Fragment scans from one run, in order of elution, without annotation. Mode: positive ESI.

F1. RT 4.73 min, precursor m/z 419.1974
strong (>30%): 359.173 419.198
medium (5-30%): 133.075 147.092 360.177
weak (<5%): 105.040 107.058 109.071 119.058 135.090 144.041 145.077 147.019 157.077 159.094 161.072 175.127 199.129 299.151 345.155 361.180 417.255

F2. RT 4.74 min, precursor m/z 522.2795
strong (>30%): 337.263
medium (5-30%): 88.008 95.055 98.954 109.073 154.987 172.999 245.211 263.222 338.267 350.259
weak (<5%): 81.037 106.021 107.056 121.074 123.090 135.091 351.262

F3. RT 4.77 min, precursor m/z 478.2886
strong (>30%): 337.263
medium (5-30%): 81.038 95.055 109.073 306.268 338.266
weak (<5%): 83.054 107.057 121.074 123.090 147.092 263.223 339.270

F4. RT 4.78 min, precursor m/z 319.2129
strong (>30%): 149.072 317.199
medium (5-30%): 107.020 107.057 133.039 133.075 135.091 145.077 147.056 147.092 150.076 155.061 159.094 163.089 197.114 211.130 215.125 253.181 254.183 255.194 271.192 319.210

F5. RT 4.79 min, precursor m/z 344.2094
strong (>30%): 313.061 328.084
medium (5-30%): 107.055 109.072 119.058 133.077 135.088 152.998 155.008 286.071 298.069 299.071 309.062 310.073 311.075 314.063 315.061 327.075 329.093 330.087 337.192 344.214

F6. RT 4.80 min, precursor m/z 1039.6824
strong (>30%): 184.053 520.338
medium (5-30%): 185.056 521.340 1039.681

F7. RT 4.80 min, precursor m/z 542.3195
strong (>30%): 146.957 337.263 483.243
medium (5-30%): 86.065 184.052 188.011 232.005 331.178 338.267 359.248 484.247 496.229 542.319
weak (<5%): 81.037 95.056 104.078 119.059 123.090 240.082 497.230

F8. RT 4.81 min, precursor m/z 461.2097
strong (>30%): 385.190 417.218 461.209
medium (5-30%): 220.043 266.051 331.178 357.194 358.198 386.194 401.185 418.222
weak (<5%): 149.033 325.166 419.225

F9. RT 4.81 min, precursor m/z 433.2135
strong (>30%): 373.190 433.214
medium (5-30%): 374.194
weak (<5%): 98.954 105.041 107.057 121.074 135.091 153.998 154.986 224.038 261.206 335.247 343.178 375.196

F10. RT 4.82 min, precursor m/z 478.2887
strong (>30%): 337.263
medium (5-30%): 95.055 306.267 338.266
weak (<5%): 81.038 98.954 109.073 121.074 154.987 172.999 263.222 307.270 339.269

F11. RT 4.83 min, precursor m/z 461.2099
strong (>30%): 220.042 266.051 417.218
medium (5-30%): 81.037 175.018 193.030 202.032 221.046 267.054 268.065 331.178 357.194 358.198 385.191 386.191 401.189 418.221 458.249 461.209
weak (<5%): 95.054 248.040 419.224

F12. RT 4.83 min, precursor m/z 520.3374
strong (>30%): 184.053
medium (5-30%): 104.078 185.056 502.325 520.337
weak (<5%): 86.065 124.973

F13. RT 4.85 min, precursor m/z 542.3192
strong (>30%): 104.078 483.244
medium (5-30%): 146.957 337.264 484.248 542.320
weak (<5%): 86.065 338.266 485.250 502.326

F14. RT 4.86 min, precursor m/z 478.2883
strong (>30%): 337.263
medium (5-30%): 81.037 93.038 105.040 107.057 109.074 119.057 121.074 123.089 133.077 135.090 137.106 154.986 163.015 175.128 184.054 191.160 246.075 263.224 306.266 337.203 338.267

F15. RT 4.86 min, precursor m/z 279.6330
strong (>30%): 184.053
medium (5-30%): 81.037 86.065 95.056 104.078 112.963 118.893 124.973 130.975 136.905 148.989 154.918 162.924 162.992 180.936 185.055 192.937 198.949 210.950 216.961 228.961 240.083

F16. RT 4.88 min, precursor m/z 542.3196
strong (>30%): 483.243
medium (5-30%): 104.078 146.959 164.012 206.000 220.041 238.055 264.036 267.049 281.064 337.264 484.247 542.322
weak (<5%): 86.065 107.057 120.940 135.091 147.093 184.052 247.007 266.049 338.267

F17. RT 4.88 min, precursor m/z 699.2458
strong (>30%): 191.159 283.010
medium (5-30%): 109.072 121.074 135.091 149.108 161.000 192.163 284.014 285.025 401.057 429.054 445.051 473.046 509.069 663.223 681.235
weak (<5%): 95.055 133.003 177.142 430.057 491.057

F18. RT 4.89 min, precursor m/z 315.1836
strong (>30%): 187.091
medium (5-30%): 131.060 145.041 147.056 157.041 171.058 188.095 199.092 209.113 213.109 227.126 315.184
weak (<5%): 129.044 149.072 173.073 175.091 269.174 271.190

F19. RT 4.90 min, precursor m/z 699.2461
strong (>30%): 191.159 283.010
medium (5-30%): 109.073 121.074 135.091 149.108 161.000 192.163 284.014 285.025 429.054 445.051 473.043 509.068 663.224
weak (<5%): 95.055 107.056 177.143 389.058 401.058 430.059 681.235

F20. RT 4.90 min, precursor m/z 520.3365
strong (>30%): 184.052
medium (5-30%): 104.078 185.056 520.336
weak (<5%): 86.065 124.973 337.264 339.279 502.326

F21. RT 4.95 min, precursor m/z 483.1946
strong (>30%): 331.177
medium (5-30%): 174.978 271.152 332.180 483.194
weak (<5%): 333.183

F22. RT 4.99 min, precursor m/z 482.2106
strong (>30%): 173.994 331.177
medium (5-30%): 174.978 332.180 339.280 482.212
weak (<5%): 271.152

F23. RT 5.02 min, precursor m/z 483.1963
strong (>30%): 331.178 481.214
medium (5-30%): 86.065 132.076 173.994 174.979 332.180 333.184 339.276 421.191 483.195
weak (<5%): 105.041 121.074 135.090 147.095 189.144 232.991 265.020 271.150 313.259 422.197

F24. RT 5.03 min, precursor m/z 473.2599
strong (>30%): 176.049 218.027 220.043 264.035 281.063
medium (5-30%): 86.028 128.008 130.024 154.026 174.034 176.013 191.159 192.046 221.046 236.039 237.070 246.024 247.010 265.039 282.067
weak (<5%): 190.030 219.030

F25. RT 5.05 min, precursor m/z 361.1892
strong (>30%): 301.165 361.189
medium (5-30%): 302.170
weak (<5%): 81.036 93.040 107.058 109.070 119.056 121.077 133.075 135.091 145.081 187.128 359.215

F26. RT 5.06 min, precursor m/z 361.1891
strong (>30%): 301.164 361.189
medium (5-30%): 93.039 109.073 133.075 302.168
weak (<5%): 95.057 119.059 121.074 135.089 143.057 145.075 147.093 149.107 151.091 161.110 173.112 189.139 233.078 287.149 319.176 359.252

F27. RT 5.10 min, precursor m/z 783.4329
strong (>30%): 403.202
medium (5-30%): 343.178 359.210 360.214 404.205
weak (<5%): 327.182 405.208

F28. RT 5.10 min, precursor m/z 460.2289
strong (>30%): 164.012 210.021 220.043 266.052
medium (5-30%): 81.038 107.056 109.073 133.076 135.090 136.014 152.010 165.016 166.028 182.025 206.025 211.021 221.040 223.053 250.020 252.072 267.050 268.065

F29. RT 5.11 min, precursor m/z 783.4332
strong (>30%): 403.201
medium (5-30%): 343.178 359.210 360.213 404.205
weak (<5%): 327.182 405.208

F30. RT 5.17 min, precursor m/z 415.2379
strong (>30%): 355.214 415.239
medium (5-30%): 222.059 353.233 356.217
weak (<5%): 224.037 357.220 371.247

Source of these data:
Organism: Chroogomphus ochraceus
Mass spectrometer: impact HD
Study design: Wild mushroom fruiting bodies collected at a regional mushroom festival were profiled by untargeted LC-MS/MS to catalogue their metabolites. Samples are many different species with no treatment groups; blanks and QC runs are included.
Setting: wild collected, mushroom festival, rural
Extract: methanol
Material: mushroom fruiting body tissue
Title: Mount Pisgah Mushrooms 2019 Samples
Keywords: Mushrooms, Mount Pisgah
